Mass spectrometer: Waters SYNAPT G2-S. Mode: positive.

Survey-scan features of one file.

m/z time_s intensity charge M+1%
565.5175 37 5.3e2 - -
231.1347 37 5.2e2 - -
95.9529 37 4.3e2 - -
187.0965 37 4.1e2 - -
317.1496 37 3.6e2 - -
164.0940 37 3.4e2 - -
94.0652 38 4.3e2 - -
344.8746 38 3.9e2 - -
818.3539 38 3.7e2 - -
158.0404 40 5.5e2 - -
300.8736 40 5.4e2 - -
435.1968 40 5.2e2 - -
279.1576 40 4.3e2 - -
191.0912 40 3.7e2 - -
841.2863 41 4.9e2 - -
832.6817 41 3.6e2 - -
113.0588 41 3.4e2 - -
554.3713 42 5.2e2 - -
427.3036 42 5.1e2 - -
239.9570 42 4.7e2 - -
136.0625 42 4.4e2 - -
119.0896 42 4.3e2 - -
197.8928 42 3.5e2 - -
637.4586 42 3.3e2 - -
506.1844 43 5.0e2 - -
192.0376 43 4.7e2 - -
120.9535 43 4.2e2 - -
538.4898 44 4.3e2 - -
293.2070 44 4.0e2 - -
187.0034 44 3.4e2 - -
611.2449 44 3.2e2 - -
483.3668 45 5.6e2 - -
138.9511 45 5.0e2 - -
490.2117 45 4.7e2 - -
564.3580 45 4.5e2 - -
163.0756 45 4.4e2 - -
413.2881 45 4.4e2 - -
186.0088 47 3.9e2 - -
146.9806 47 3.4e2 - -
149.1327 47 3.0e2 - -
